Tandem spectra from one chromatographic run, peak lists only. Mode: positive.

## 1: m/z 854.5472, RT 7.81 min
{"peaks": [[86.096,22],[184.071,999],[185.074,46],[669.462,32],[671.478,86],[672.482,42],[673.493,32],[793.451,40],[795.471,108],[796.474,62],[797.484,42],[836.531,21],[838.547,21],[852.529,49],[854.542,139]]}

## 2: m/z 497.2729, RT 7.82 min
{"peaks": [[137.041,48],[184.070,490],[322.343,192],[323.347,126],[340.354,80],[371.257,51],[441.213,206],[442.216,82],[478.322,59],[497.273,999]]}

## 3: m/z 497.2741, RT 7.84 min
{"peaks": [[98.983,45],[104.105,52],[184.070,359],[322.341,234],[323.342,78],[441.216,257],[442.220,42],[494.349,46],[497.272,999]]}

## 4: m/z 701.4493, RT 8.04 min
{"peaks": [[86.096,21],[124.997,24],[146.980,29],[184.070,999],[185.073,49],[335.212,23],[391.237,20],[517.378,124],[518.384,33],[641.368,82],[642.375,27],[699.437,23],[701.452,440]]}

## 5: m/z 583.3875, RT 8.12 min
{"peaks": [[184.072,113],[580.356,32],[581.343,31],[583.386,999]]}

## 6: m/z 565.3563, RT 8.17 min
{"peaks": [[184.068,173],[435.301,35],[478.332,34],[563.347,35],[565.357,999]]}

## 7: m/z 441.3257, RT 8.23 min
{"peaks": [[125.001,42],[158.990,36],[163.015,59],[184.071,240],[441.326,999]]}

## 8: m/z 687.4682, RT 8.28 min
{"peaks": [[184.070,115],[185.075,18],[335.213,73],[336.218,11],[341.301,11],[373.227,14],[391.243,50],[392.237,25],[545.408,32],[546.410,15],[547.434,17],[684.443,72],[685.454,226],[687.470,999]]}

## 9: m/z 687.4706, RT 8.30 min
{"peaks": [[146.978,9],[184.070,106],[317.203,10],[319.214,14],[335.215,83],[336.217,11],[373.227,17],[375.248,12],[391.241,46],[392.247,13],[503.365,8],[545.415,12],[587.385,7],[627.366,8],[684.443,37],[685.455,239],[685.961,13],[687.471,999]]}

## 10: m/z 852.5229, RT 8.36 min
{"peaks": [[86.096,22],[146.979,21],[184.070,999],[185.073,47],[667.445,41],[669.461,123],[670.461,53],[671.466,26],[673.504,28],[791.437,48],[792.436,27],[793.450,140],[794.453,62],[795.461,39],[797.489,21],[850.510,49],[852.523,121]]}

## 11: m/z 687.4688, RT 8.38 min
{"peaks": [[184.071,117],[317.203,48],[335.213,51],[373.232,22],[391.240,64],[684.440,28],[685.454,999],[685.953,213],[687.470,808]]}

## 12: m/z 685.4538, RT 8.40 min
{"peaks": [[184.069,66],[317.204,61],[318.212,16],[333.199,17],[335.216,38],[336.220,14],[339.283,9],[351.208,9],[373.232,26],[375.248,9],[389.229,11],[391.240,56],[392.237,10],[408.247,10],[573.367,10],[682.424,12],[683.440,53],[685.453,999]]}

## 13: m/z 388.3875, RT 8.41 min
{"peaks": [[91.053,341],[119.081,52],[174.987,47],[184.068,59],[296.325,742],[297.334,158],[388.389,999]]}

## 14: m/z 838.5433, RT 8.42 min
{"peaks": [[86.095,29],[146.980,29],[184.070,999],[185.073,60],[652.451,26],[653.463,66],[654.470,26],[655.480,120],[656.483,48],[777.456,74],[778.459,33],[779.471,107],[780.474,53],[820.534,23],[836.529,63],[838.543,142]]}

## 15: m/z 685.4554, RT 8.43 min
{"peaks": [[184.068,27],[317.202,29],[318.205,7],[333.197,18],[335.212,33],[336.212,5],[373.231,40],[374.233,6],[375.243,10],[389.215,8],[391.240,37],[403.766,5],[545.330,7],[585.368,7],[682.421,20],[683.432,45],[685.454,999]]}

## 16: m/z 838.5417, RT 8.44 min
{"peaks": [[86.095,34],[146.979,40],[184.070,999],[185.073,60],[651.448,37],[652.452,43],[653.464,143],[654.467,52],[655.480,267],[656.485,113],[776.444,31],[777.455,171],[778.461,68],[779.470,249],[780.473,119],[781.478,38],[836.529,137],[838.543,292]]}

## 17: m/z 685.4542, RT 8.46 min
{"peaks": [[184.072,23],[311.282,7],[317.202,35],[318.206,8],[333.198,16],[335.213,21],[373.226,20],[375.255,6],[389.227,19],[391.242,15],[559.346,8],[682.431,12],[683.374,9],[683.437,34],[685.454,999]]}

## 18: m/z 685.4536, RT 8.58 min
{"peaks": [[184.067,37],[229.138,17],[317.207,21],[318.205,15],[333.197,35],[335.217,21],[337.267,29],[373.228,42],[374.233,15],[375.241,14],[389.221,17],[391.238,49],[409.254,16],[531.396,10],[682.440,13],[683.361,16],[683.437,264],[685.454,999]]}

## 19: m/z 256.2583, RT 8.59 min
{"peaks": [[70.064,48],[83.086,46],[84.077,154],[98.094,98],[210.218,49],[238.250,98],[256.259,999]]}

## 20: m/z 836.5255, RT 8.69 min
{"peaks": [[86.094,31],[146.979,48],[184.069,999],[185.073,49],[653.465,240],[654.469,91],[655.476,56],[656.481,22],[777.455,227],[778.457,110],[779.467,75],[780.466,22],[833.569,24],[834.582,43],[836.525,183]]}

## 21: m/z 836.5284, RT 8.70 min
{"peaks": [[86.095,38],[146.978,54],[184.070,999],[185.072,51],[653.465,184],[654.467,74],[655.479,50],[777.454,160],[778.458,79],[779.466,45],[834.582,36],[836.528,115]]}

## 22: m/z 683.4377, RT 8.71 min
{"peaks": [[184.066,20],[317.202,48],[319.222,26],[333.201,46],[364.249,18],[373.233,28],[389.219,16],[680.418,16],[681.459,23],[683.438,999]]}

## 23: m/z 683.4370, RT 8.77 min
{"peaks": [[91.054,21],[184.070,45],[227.174,19],[317.202,33],[319.218,59],[333.194,51],[373.226,29],[389.223,36],[391.235,35],[667.423,23],[680.440,27],[681.424,19],[683.435,999]]}

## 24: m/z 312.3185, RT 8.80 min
{"peaks": [[88.074,223],[312.320,999]]}

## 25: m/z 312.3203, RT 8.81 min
{"peaks": [[88.074,144],[242.277,25],[312.320,999]]}

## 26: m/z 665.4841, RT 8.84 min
{"peaks": [[184.068,34],[226.954,11],[283.255,25],[311.287,43],[313.269,31],[317.193,9],[353.222,59],[354.225,23],[409.247,75],[410.252,29],[662.417,10],[662.473,17],[663.466,59],[665.484,999]]}

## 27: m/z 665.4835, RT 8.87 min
{"peaks": [[99.080,10],[184.071,36],[277.206,8],[283.259,28],[293.199,9],[311.289,36],[313.268,21],[317.200,29],[318.200,10],[353.222,58],[373.225,23],[409.252,38],[507.360,9],[611.457,10],[662.456,23],[663.389,10],[663.462,70],[665.483,999]]}

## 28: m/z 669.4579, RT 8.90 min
{"peaks": [[184.069,18],[283.258,34],[311.288,62],[312.287,17],[317.202,64],[318.211,10],[353.221,8],[354.226,8],[373.229,28],[645.087,12],[645.417,8],[665.486,23],[666.489,192],[667.365,9],[667.437,61],[667.486,88],[669.457,999]]}

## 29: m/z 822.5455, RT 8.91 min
{"peaks": [[86.096,32],[146.979,35],[184.069,999],[185.072,59],[637.467,55],[639.482,93],[640.485,37],[641.465,58],[761.460,62],[762.462,26],[763.471,103],[764.477,42],[765.456,74],[766.461,35],[804.538,49],[805.542,31],[820.530,50],[822.547,107]]}

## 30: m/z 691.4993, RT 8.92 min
{"peaks": [[175.125,9],[184.069,20],[331.197,6],[333.193,6],[339.281,16],[353.221,68],[354.229,15],[389.245,7],[390.228,6],[409.248,82],[410.249,20],[447.278,9],[687.462,9],[688.475,75],[688.768,11],[689.096,10],[689.483,141],[691.499,999]]}

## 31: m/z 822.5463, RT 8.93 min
{"peaks": [[86.094,38],[146.978,35],[184.069,999],[185.072,67],[637.468,108],[638.474,54],[639.482,118],[640.487,51],[641.466,60],[761.459,104],[762.464,52],[763.474,131],[764.478,57],[765.458,78],[766.457,33],[804.541,56],[820.529,98],[822.548,116]]}

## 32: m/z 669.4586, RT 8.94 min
{"peaks": [[146.979,8],[184.074,21],[283.259,24],[311.286,37],[312.290,16],[317.167,11],[317.203,93],[318.207,23],[333.189,10],[373.234,41],[374.236,9],[375.238,19],[645.085,10],[665.499,10],[666.488,103],[667.353,8],[667.444,104],[669.458,999]]}

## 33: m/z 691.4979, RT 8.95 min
{"peaks": [[184.070,24],[277.211,5],[335.217,6],[339.282,19],[351.207,6],[353.221,70],[354.222,13],[389.243,7],[409.249,53],[410.248,13],[447.280,13],[505.321,7],[563.368,8],[688.375,6],[688.471,60],[689.097,8],[689.480,119],[691.498,999]]}

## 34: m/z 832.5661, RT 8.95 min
{"peaks": [[86.094,131],[146.978,599],[184.069,965],[627.522,149],[628.526,82],[649.504,715],[650.510,314],[651.448,77],[651.513,104],[653.463,320],[654.465,107],[773.494,629],[774.496,341],[775.442,71],[777.454,409],[778.457,135],[830.551,93],[832.567,999]]}

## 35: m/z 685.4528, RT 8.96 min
{"peaks": [[184.069,36],[319.217,50],[333.198,28],[339.282,36],[347.179,13],[349.198,22],[351.218,15],[375.206,21],[375.242,20],[389.218,41],[403.196,17],[447.282,14],[493.374,21],[597.394,29],[682.410,21],[683.437,528],[683.767,14],[685.451,999]]}

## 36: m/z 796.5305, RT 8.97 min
{"peaks": [[86.094,47],[146.978,91],[184.069,999],[185.072,46],[611.451,39],[613.468,318],[614.472,133],[615.474,28],[735.443,23],[737.459,219],[738.463,112],[739.465,26],[780.540,54],[781.541,25],[794.522,95],[795.025,62],[796.530,239]]}

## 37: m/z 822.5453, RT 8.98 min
{"peaks": [[86.095,41],[146.978,67],[184.069,999],[185.072,74],[637.468,242],[638.471,95],[639.483,160],[640.487,71],[641.470,33],[761.459,233],[762.461,113],[763.473,146],[764.477,64],[765.460,56],[804.540,48],[805.545,25],[820.530,190],[822.545,141]]}

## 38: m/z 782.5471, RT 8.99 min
{"peaks": [[86.095,36],[146.979,319],[184.069,999],[185.073,42],[577.507,83],[578.511,35],[597.439,56],[598.439,26],[599.489,117],[600.494,47],[601.502,28],[721.431,48],[722.430,26],[723.478,153],[724.484,67],[725.493,36],[780.499,56],[782.552,261]]}

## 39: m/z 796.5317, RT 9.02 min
{"peaks": [[86.094,34],[146.978,68],[184.069,999],[185.072,52],[611.453,32],[613.469,230],[614.472,99],[615.476,22],[735.442,23],[737.459,208],[738.461,91],[739.464,23],[780.540,73],[781.541,30],[782.552,25],[794.523,54],[795.023,32],[796.532,205]]}

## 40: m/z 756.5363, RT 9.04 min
{"peaks": [[86.094,35],[146.978,231],[184.069,999],[185.073,37],[551.490,94],[552.492,33],[573.475,107],[574.477,36],[697.464,128],[698.466,58],[756.537,201]]}

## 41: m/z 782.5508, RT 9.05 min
{"peaks": [[86.095,47],[146.978,351],[164.988,21],[184.069,999],[185.071,45],[577.508,93],[578.512,45],[597.440,28],[599.488,166],[600.494,69],[601.496,31],[721.432,26],[723.479,197],[724.482,89],[725.488,30],[780.514,30],[782.552,307]]}

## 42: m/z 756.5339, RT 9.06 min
{"peaks": [[86.094,31],[146.978,240],[184.069,999],[185.072,32],[551.492,79],[552.496,34],[573.474,96],[574.476,42],[697.463,134],[698.468,68],[756.537,201]]}

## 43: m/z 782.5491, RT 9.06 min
{"peaks": [[86.094,43],[146.978,364],[164.988,22],[184.069,999],[185.072,47],[577.506,96],[578.508,47],[579.519,20],[599.487,161],[600.489,77],[601.501,35],[721.427,29],[723.479,217],[724.481,98],[725.494,35],[780.518,28],[782.550,358]]}

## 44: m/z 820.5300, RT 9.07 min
{"peaks": [[86.094,33],[146.978,47],[184.069,999],[185.072,69],[635.454,25],[637.467,117],[638.470,53],[639.481,96],[640.490,38],[761.458,112],[762.461,54],[763.471,83],[764.477,33],[804.539,21],[818.573,55],[820.529,112]]}

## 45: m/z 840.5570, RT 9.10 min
{"peaks": [[86.094,24],[146.977,21],[184.069,999],[185.072,57],[655.479,33],[657.493,107],[658.501,38],[661.465,22],[781.483,107],[782.491,43],[785.456,24],[838.541,39],[840.557,150]]}

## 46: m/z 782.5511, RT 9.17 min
{"peaks": [[86.094,56],[146.978,525],[164.988,30],[184.068,999],[185.070,41],[467.240,23],[577.506,167],[578.509,71],[579.512,22],[599.488,264],[600.491,111],[601.496,39],[723.476,341],[724.480,141],[725.486,57],[782.550,572]]}

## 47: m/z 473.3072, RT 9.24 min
{"peaks": [[249.061,252],[305.123,678],[306.123,91],[361.115,39],[361.185,999],[362.188,268],[363.187,49],[417.244,203],[418.248,47]]}

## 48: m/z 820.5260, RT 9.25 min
{"peaks": [[86.095,36],[146.978,48],[184.068,999],[185.072,65],[635.451,23],[637.466,199],[638.470,91],[639.477,61],[761.457,204],[762.460,92],[763.472,54],[764.475,21],[806.546,24],[817.564,25],[818.571,54],[820.528,143]]}

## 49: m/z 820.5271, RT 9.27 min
{"peaks": [[86.094,37],[146.978,50],[184.068,999],[185.072,58],[637.464,207],[638.469,97],[639.475,56],[761.455,178],[762.456,85],[763.470,50],[817.558,30],[818.570,42],[820.525,139]]}

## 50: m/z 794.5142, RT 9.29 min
{"peaks": [[86.094,33],[146.978,51],[184.068,999],[185.072,43],[611.451,164],[612.454,64],[613.463,28],[615.480,21],[735.439,169],[736.446,72],[737.446,32],[739.470,22],[780.534,64],[794.512,91]]}

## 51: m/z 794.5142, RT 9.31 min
{"peaks": [[86.095,41],[146.977,52],[184.068,999],[185.072,54],[611.449,190],[612.455,85],[613.461,38],[615.480,32],[735.440,233],[736.442,85],[737.450,30],[739.469,29],[780.535,70],[781.534,23],[794.513,116]]}

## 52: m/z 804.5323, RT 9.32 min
{"peaks": [[86.094,45],[146.977,229],[184.068,999],[185.071,67],[599.487,42],[621.471,169],[622.476,68],[623.481,27],[625.497,62],[745.459,115],[746.463,66],[747.476,31],[749.472,66],[782.552,43],[783.552,36],[784.559,23],[801.542,30],[804.534,175]]}

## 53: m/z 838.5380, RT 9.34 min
{"peaks": [[86.095,28],[146.978,69],[184.068,999],[185.071,39],[651.513,28],[655.476,178],[656.479,73],[657.488,39],[776.573,26],[779.465,149],[780.469,71],[781.477,36],[835.570,26],[835.641,24],[836.591,41],[838.538,187]]}

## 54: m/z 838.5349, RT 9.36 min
{"peaks": [[86.095,35],[146.978,73],[184.068,999],[185.071,47],[651.508,23],[652.584,20],[655.475,162],[656.479,54],[657.486,29],[776.573,28],[779.465,132],[780.469,75],[781.474,32],[782.546,24],[835.570,26],[835.647,29],[836.592,44],[838.540,162]]}

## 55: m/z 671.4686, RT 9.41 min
{"peaks": [[184.067,15],[283.252,31],[284.257,8],[311.285,31],[333.191,12],[335.211,101],[336.213,12],[337.265,21],[391.237,29],[668.439,41],[668.558,9],[668.602,16],[668.760,73],[669.092,87],[669.443,117],[669.601,9],[669.763,38],[671.469,999]]}

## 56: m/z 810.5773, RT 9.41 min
{"peaks": [[86.094,21],[146.978,120],[184.068,999],[185.070,59],[605.534,26],[625.500,32],[627.516,39],[749.484,43],[751.505,45],[752.510,21],[808.559,74],[810.579,141]]}

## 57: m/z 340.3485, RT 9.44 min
{"peaks": [[88.073,152],[184.065,13],[270.309,13],[338.336,19],[340.348,999]]}

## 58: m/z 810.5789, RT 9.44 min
{"peaks": [[86.095,22],[146.978,131],[184.068,999],[185.071,61],[625.501,32],[627.516,38],[749.488,38],[751.506,48],[808.560,80],[810.579,134]]}

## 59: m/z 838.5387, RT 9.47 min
{"peaks": [[86.095,35],[146.978,70],[184.068,999],[185.070,46],[652.516,27],[652.582,36],[655.476,126],[656.476,56],[776.575,38],[779.463,151],[780.466,75],[781.475,30],[824.562,31],[834.569,31],[835.640,42],[836.526,27],[836.588,54],[838.531,117]]}

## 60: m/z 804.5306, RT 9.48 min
{"peaks": [[86.095,64],[146.977,208],[184.068,999],[185.071,67],[599.483,33],[603.525,35],[621.473,113],[622.471,56],[623.452,64],[625.500,84],[745.459,87],[746.463,37],[747.473,72],[748.466,42],[749.484,67],[782.551,36],[783.550,31],[804.528,104]]}

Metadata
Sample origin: Mus musculus
MS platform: impact
Study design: Untargeted metabolomics of mouse reproductive tract tissue after vaginal colonization with GBS, Candida or Trichomonas. Tissues sampled are vagina, cervix and uterus at different days post colonization.
Preparation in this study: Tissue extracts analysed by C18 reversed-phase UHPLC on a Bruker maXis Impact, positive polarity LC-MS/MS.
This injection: method: C18 RP-UHPLC positive maXis Impact; treatment: Candida colonization; material: uterus
